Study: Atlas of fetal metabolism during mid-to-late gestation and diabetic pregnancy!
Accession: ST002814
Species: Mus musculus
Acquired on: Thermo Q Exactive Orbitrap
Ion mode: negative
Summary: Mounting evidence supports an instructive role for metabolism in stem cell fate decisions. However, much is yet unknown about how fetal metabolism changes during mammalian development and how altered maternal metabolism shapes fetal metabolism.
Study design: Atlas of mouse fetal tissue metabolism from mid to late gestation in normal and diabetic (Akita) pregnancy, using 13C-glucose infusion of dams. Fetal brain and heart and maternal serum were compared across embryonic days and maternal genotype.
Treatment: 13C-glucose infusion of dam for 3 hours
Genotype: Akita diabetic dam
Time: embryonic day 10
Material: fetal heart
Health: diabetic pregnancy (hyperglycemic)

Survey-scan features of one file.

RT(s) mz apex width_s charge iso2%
269 180.040 3.6e4 66 - -
269 155.034 3.3e4 25 - -
269 166.061 2.8e4 72 - -
269 243.087 2.7e4 107 - -
269 267.051 2.5e4 28 - -
269 287.103 2.4e4 28 - -
269 100.003 2.3e4 135 - -
272 116.034 1.6e5 59 - -
272 89.027 1.4e5 40 - -
272 270.101 9.0e4 28 - -
272 163.060 8.5e4 104 - -
272 268.946 7.2e4 12 - -
272 207.077 6.6e4 25 - -
272 78.994 5.7e4 25 - -
272 231.123 5.6e4 50 - -
272 130.103 5.0e4 16 - -
272 270.975 4.9e4 31 - -
272 306.068 4.8e4 19 - -
272 485.207 3.9e4 46 - -
272 175.024 3.5e4 22 - -
272 193.071 3.4e4 34 - -
272 195.086 3.1e4 37 - -
272 163.025 2.7e4 22 - -
272 217.071 2.0e4 25 - -
272 286.108 1.8e4 34 - -
275 197.021 3.0e5 34 - -
275 202.108 2.4e5 75 - -
275 158.117 1.3e5 37 - -
275 204.087 1.1e5 40 - -
275 144.065 8.3e4 37 - -
275 223.010 6.6e4 19 - -
275 144.974 6.6e4 129 - -
275 348.091 6.2e4 25 - -
275 302.000 5.9e4 16 - -
275 379.056 5.2e4 37 - -
275 347.111 3.8e4 28 - -
275 313.071 3.5e4 13 - -
275 220.118 3.0e4 31 - -
275 198.004 2.2e4 62 - -
275 145.039 2.0e4 19 - -
